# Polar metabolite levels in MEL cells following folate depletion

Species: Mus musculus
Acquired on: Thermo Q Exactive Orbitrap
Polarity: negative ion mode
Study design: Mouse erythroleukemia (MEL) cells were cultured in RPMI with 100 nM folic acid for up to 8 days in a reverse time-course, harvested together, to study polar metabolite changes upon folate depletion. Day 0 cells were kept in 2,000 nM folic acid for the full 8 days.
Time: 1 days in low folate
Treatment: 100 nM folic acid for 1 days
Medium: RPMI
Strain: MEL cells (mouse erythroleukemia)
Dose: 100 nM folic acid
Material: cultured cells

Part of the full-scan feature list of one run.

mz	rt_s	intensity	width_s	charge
382.552	540	7.0e5	16	-
130.051	542	1.8e7	14	1
195.052	542	1.4e6	16	-
100.986	542	7.8e5	11	-
88.041	544	5.3e6	14	1
113.025	544	8.0e5	14	-
694.134	544	6.1e5	20	-
383.048	549	3.9e6	20	1
101.025	549	1.4e6	9	-
379.071	549	1.3e6	20	1
346.057	551	5.1e6	11	1
87.009	551	1.5e6	7	-
179.057	551	1.3e6	20	-
130.015	551	9.8e5	18	-
401.059	551	8.5e5	18	1
391.034	551	8.3e5	14	-
381.033	551	7.2e5	14	1
119.035	551	6.0e5	36	-
90.972	551	5.7e5	23	-
94.981	553	8.2e6	14	-
117.020	553	1.1e6	14	-
165.020	553	9.1e5	27	-
698.084	553	6.0e5	11	-
662.106	556	1.1e7	11	1
540.055	556	4.1e6	14	1
294.030	556	1.9e6	14	-
167.044	556	8.2e5	7	-
145.062	558	3.6e7	14	1
115.004	558	9.2e6	7	-
375.039	558	3.9e6	9	1
368.057	558	2.0e6	18	-
218.068	558	1.8e6	9	-
127.052	558	1.4e6	11	-
278.999	558	9.7e5	7	-
838.143	560	5.3e6	11	-
365.037	560	2.1e6	14	-
189.005	560	1.5e6	23	-
197.007	560	1.4e6	11	-
102.020	560	1.1e6	23	-
470.062	560	8.4e5	11	-
175.025	563	4.6e9	9	-
174.018	563	1.4e7	32	-
87.009	563	5.7e6	9	-
175.017	565	2.7e7	11	-
175.013	565	9.9e6	25	-
175.011	565	5.1e6	16	-
85.030	565	1.9e6	20	-
375.004	565	1.6e6	20	-
359.044	567	2.8e7	48	1
373.040	567	1.5e7	29	1
174.948	567	1.3e7	11	-
174.964	567	1.0e7	9	-
175.009	567	4.8e6	11	-
565.039	567	1.7e6	11	-
351.058	569	4.1e8	23	1
177.029	569	7.0e7	27	1
175.017	569	4.0e7	23	-
175.032	569	3.1e7	14	-
87.009	569	1.5e7	14	-
113.025	569	5.3e6	27	-
175.040	569	5.2e6	9	-
71.014	569	2.6e6	23	-
389.015	569	2.0e6	20	-
101.025	569	1.8e6	20	-
86.001	569	1.1e6	25	-
175.033	572	3.6e7	23	-
175.103	572	1.4e7	23	-
175.087	572	9.8e6	23	-
174.950	572	9.3e6	11	-
131.047	572	3.6e6	14	-
99.009	572	1.9e6	45	-
176.028	574	4.1e8	27	-
115.004	574	7.9e7	27	1
350.050	574	2.2e6	18	-
174.977	574	1.8e6	9	-
253.003	574	1.7e6	11	-
173.957	576	2.4e6	20	-
175.059	576	2.3e6	9	-
175.019	578	4.0e7	14	-
175.034	581	3.2e7	25	-
174.962	581	1.0e7	16	-
358.048	581	6.6e6	48	-
306.078	583	1.4e8	14	1
152.535	583	6.2e6	16	2
127.004	583	4.5e6	29	-
482.110	583	4.3e6	16	-
613.164	583	2.6e6	9	-
309.081	583	2.4e6	11	-
504.092	583	1.5e6	11	1
105.020	583	1.5e6	25	-
328.060	583	7.6e5	11	-
534.124	587	1.9e7	11	1
128.036	587	1.0e7	14	-
665.179	587	2.6e6	9	-
89.025	587	2.2e6	32	-
390.082	587	1.3e6	14	-
134.048	587	5.8e5	14	-
131.047	587	5.7e5	25	-
96.970	590	1.3e7	9	-
358.092	590	4.6e6	16	1
214.049	590	2.6e6	11	-
175.104	590	1.9e6	14	-
717.194	590	1.3e6	9	-
74.025	590	1.2e6	11	-
489.144	590	1.2e6	9	-
110.986	590	7.5e5	9	-
146.046	592	3.5e8	11	1
128.036	592	2.2e7	11	1
244.060	592	1.9e7	16	1
182.059	592	1.1e7	16	1
102.056	592	9.6e6	11	-
329.113	592	7.6e6	11	1
505.145	592	2.2e6	10	1
152.060	592	2.0e6	11	-
122.986	592	1.7e6	11	-
147.043	592	1.6e6	9	-
168.043	592	1.3e6	11	-
152.012	592	1.1e6	14	-
78.959	592	1.1e6	16	-
218.036	592	8.5e5	11	-
112.988	592	6.4e5	34	-
322.079	592	6.1e5	9	-
146.053	594	2.5e6	11	-
344.061	594	2.5e6	14	-
168.028	594	2.2e6	16	-
315.082	594	1.4e6	9	-
123.902	594	9.4e5	43	-
145.988	594	7.8e5	9	-
146.055	594	7.7e5	9	-
202.004	594	5.7e5	14	-
267.073	599	7.4e5	11	-
278.999	601	1.1e6	27	-
201.022	601	1.1e6	23	-
369.058	601	7.3e5	57	-
175.041	601	6.4e5	9	-
132.031	603	2.3e7	11	1
137.041	603	2.7e6	11	-
255.234	603	8.8e5	333	-
171.007	603	6.8e5	11	-
426.024	606	6.6e6	18	1
375.039	606	3.1e6	41	1
175.087	606	6.5e5	11	-
386.067	606	6.1e5	59	-
229.013	608	6.4e5	16	-
513.089	610	1.0e6	13	1
346.057	610	8.3e5	21	-
367.053	612	1.8e7	59	-
337.057	612	1.3e7	14	1
385.064	612	3.9e6	66	-
393.050	612	1.2e6	39	-
313.045	615	1.7e6	14	1
606.077	617	1.6e7	16	1
94.981	617	8.0e6	50	-
302.534	617	5.9e6	16	2
294.051	617	2.4e6	14	1
111.009	617	1.1e6	7	-
117.020	619	5.3e6	14	1
613.144	619	1.3e6	14	1
99.009	619	8.4e5	9	-
345.024	622	5.9e6	11	1
168.991	622	5.5e6	14	1
96.970	622	4.0e6	18	-
361.019	622	2.9e6	11	1
338.990	622	9.3e5	9	-
379.030	622	6.0e5	11	1
258.039	624	3.2e6	11	1
391.034	624	1.6e6	48	1
101.025	626	1.3e6	52	-
218.031	626	6.2e5	43	-
368.057	628	2.5e6	59	-
111.009	628	1.7e6	11	1
130.023	628	6.4e5	32	-
99.009	631	1.1e6	16	1
147.030	633	1.6e7	32	1
347.041	633	1.5e6	14	1
239.017	633	5.8e5	14	-
191.020	635	2.7e7	53	1
145.015	635	5.7e6	14	1
209.031	635	4.0e6	59	1
87.009	635	2.5e6	16	1
383.048	635	2.1e6	23	1
111.009	635	1.8e6	16	-
401.059	635	1.1e6	23	1
247.031	635	6.7e5	14	-
100.986	638	9.7e5	16	-
90.972	638	7.7e5	53	-
130.023	638	6.5e5	14	-
229.012	640	1.4e6	18	1
409.045	642	1.1e6	30	1
407.029	645	6.3e5	14	1
259.023	647	8.5e6	21	1
135.030	647	4.1e6	66	-
78.959	649	1.1e6	7	-
357.001	649	6.4e5	14	-
361.019	649	5.8e5	14	1
96.970	651	1.2e7	23	-
333.060	651	3.9e6	12	1
168.991	651	1.8e6	14	-
333.028	651	1.4e6	9	1
309.047	651	1.2e6	18	1
351.039	651	1.1e6	11	1
128.036	651	1.1e6	32	-
194.947	651	9.5e5	14	-
275.022	654	4.7e6	9	-
317.033	654	2.4e6	14	1
89.025	654	1.6e6	21	-
274.026	654	1.3e6	9	-
349.023	654	1.2e6	11	-
133.020	654	1.0e6	16	-
316.037	654	6.7e5	14	-
133.010	654	6.3e5	14	-
308.993	654	6.2e5	11	-
133.015	656	1.4e8	16	1
115.004	656	1.1e7	11	1
289.034	656	7.9e6	18	1
94.981	656	6.8e6	32	-
71.014	656	5.9e5	14	-
152.928	656	5.8e5	21	-
236.989	658	9.6e5	14	-
505.990	661	8.9e7	14	1
426.024	661	1.6e7	16	1
263.476	661	1.1e7	14	2
527.958	661	9.3e6	16	1
179.057	661	5.0e6	16	1
516.974	661	4.2e6	9	2
543.936	661	4.2e6	14	1
271.465	661	3.2e6	14	-
78.959	661	2.6e6	16	-
90.972	661	2.4e6	21	-
524.963	661	2.2e6	11	-
264.474	661	1.3e6	16	-
252.491	661	1.2e6	14	2
561.949	661	1.2e6	14	-
134.048	661	7.8e5	16	-
535.949	661	6.4e5	11	1
525.465	661	6.0e5	11	-
129.020	663	2.1e6	18	-
346.057	663	8.9e5	30	1
558.914	663	6.1e5	14	-
285.050	667	3.1e6	16	1
217.036	667	6.1e5	14	-
402.997	670	1.4e6	16	1
565.051	672	7.9e6	16	1
282.021	672	1.6e6	14	-
308.979	672	9.7e5	14	1
135.030	674	3.8e7	23	1
207.015	674	1.3e7	21	1
423.024	674	6.5e6	12	1
391.034	674	1.6e6	19	1
173.010	674	1.5e6	32	1
407.029	674	6.0e5	16	1
422.028	677	1.6e6	12	-
289.116	677	1.1e6	12	1
111.009	677	9.6e5	56	-
742.073	677	6.5e5	14	1
89.025	679	1.3e6	65	1
189.052	679	1.1e6	16	1
319.045	679	9.4e5	19	1
393.009	679	6.2e5	21	1
259.023	686	1.1e7	14	1
425.082	686	2.6e6	14	1
429.089	686	8.5e5	14	1
128.036	686	7.5e5	16	-
362.998	686	6.2e5	14	1
184.986	688	3.7e6	19	1
154.976	688	1.8e6	12	-
373.102	688	6.8e5	14	1
468.068	693	2.8e6	14	1
205.036	695	7.8e5	30	1
94.981	698	6.0e6	21	-
100.986	702	8.6e5	65	-
243.473	702	6.5e5	16	2
465.984	705	2.7e6	16	1
313.005	705	1.4e6	35	-
168.982	712	8.7e5	16	-
611.149	714	8.3e6	16	1
305.070	714	4.1e6	16	2
166.976	714	2.8e6	14	1
617.156	714	1.2e6	16	1
614.152	714	8.3e5	16	1
343.009	714	5.8e5	14	1
94.981	716	5.8e6	14	-
209.031	716	1.3e6	40	-
165.041	716	1.0e6	37	1
308.073	716	5.8e5	16	2
88.988	719	2.3e6	7	-
588.078	719	8.3e5	16	1
133.015	723	1.2e6	14	-
210.973	723	1.1e6	14	-
288.950	723	1.1e6	14	-
265.021	723	9.9e5	14	1
496.990	723	8.3e5	14	1
275.018	723	6.2e5	16	1
504.931	724	2.0e6	14	1
482.963	726	2.2e7	14	1
402.997	726	3.1e6	16	1
251.962	726	2.0e6	16	2
90.972	726	1.4e6	40	-
520.909	726	9.2e5	14	1
323.030	726	7.5e5	16	1
78.959	726	7.0e5	19	-
442.019	728	8.8e5	19	1
205.000	728	6.0e5	21	-
272.993	730	1.3e6	12	1
133.015	730	9.5e5	12	-
338.990	733	2.4e7	16	1
94.981	733	6.1e6	16	-
168.991	733	2.6e6	16	1
84.009	733	8.5e5	30	-
360.972	733	7.6e5	16	1
259.023	733	6.4e5	19	1
96.960	735	6.4e6	14	-
194.928	735	5.4e6	12	-
288.988	735	1.5e6	14	1
436.958	735	6.6e5	12	-
290.969	735	6.6e5	16	1
173.010	737	5.9e6	16	1
90.972	737	1.1e6	7	-
191.020	740	9.0e7	23	1
111.009	740	3.8e6	23	1
481.979	742	6.7e6	16	1
294.994	742	3.7e6	21	1
293.998	742	9.2e5	21	-
128.036	742	6.2e5	165	-
94.981	744	5.7e6	9	-
369.001	744	2.0e6	16	1
251.470	744	1.3e6	16	2
372.972	744	1.2e6	28	1
402.013	744	8.9e5	19	1
604.072	747	7.9e5	16	1
94.981	763	5.3e6	9	-
100.986	763	8.4e5	114	-
173.010	770	4.8e6	16	1
129.020	770	3.6e6	14	1
89.025	770	9.7e5	140	-
304.062	777	5.8e5	15	1
90.972	782	1.1e6	46	-
521.985	783	6.6e6	17	1
543.952	783	9.8e5	17	1
84.009	783	6.9e5	21	1
442.019	785	8.9e5	17	1
271.473	785	7.1e5	19	2
94.981	794	4.8e6	25	-
453.068	795	1.9e6	12	1
226.030	795	1.3e6	12	2
349.043	800	7.7e5	15	1
189.005	806	2.0e6	13	1
84.009	806	5.8e5	31	-
94.981	819	4.5e6	21	-
94.981	828	4.3e6	9	-
94.981	842	4.2e6	13	-
94.981	853	4.2e6	9	-
96.970	856	5.7e5	43	-
94.981	858	4.7e6	10	-
173.105	859	1.7e7	22	1
131.083	859	1.6e6	20	1
195.087	859	8.1e5	25	1
183.113	862	1.5e6	22	-
94.981	869	4.2e6	7	-
94.981	883	3.9e6	16	-
175.025	892	2.8e6	56	-
194.907	895	8.9e5	213	-
84.009	895	6.1e5	79	-
94.981	896	4.1e6	23	-
89.025	905	7.4e5	9	-
100.986	911	6.6e5	90	-
84.009	926	6.4e5	26	-
89.025	944	7.4e5	83	-
94.981	968	3.5e6	36	-
94.981	994	3.0e6	12	-
84.009	1002	6.2e5	36	-
94.981	1024	3.2e6	21	-
94.981	1030	3.0e6	8	-
89.025	1055	8.4e5	92	-
89.025	1088	8.0e5	36	-
84.009	1104	6.3e5	18	-
94.993	1112	8.0e5	90	-
100.986	1115	1.8e6	26	-
100.986	1125	1.7e7	7	-
89.025	1128	7.7e5	24	-
94.981	1133	3.2e6	13	-
94.981	1137	3.4e6	27	-
100.986	1140	4.4e7	16	-
164.979	1141	9.5e5	13	-
188.949	1141	6.9e5	11	-
122.973	1143	6.2e5	38	-
162.961	1144	3.1e7	35	1
440.862	1144	2.8e7	30	1
506.834	1144	1.8e7	30	1
546.826	1144	9.7e6	28	-
559.817	1144	7.5e6	24	1
791.746	1144	3.9e6	21	1
314.901	1144	3.5e6	30	-
368.385	1144	3.0e6	27	1
348.389	1144	2.8e6	28	-
453.852	1144	2.5e6	26	-
484.852	1144	2.4e6	30	1
789.410	1144	1.7e6	20	-
838.064	1144	1.4e6	18	-
613.302	1144	1.3e6	21	-
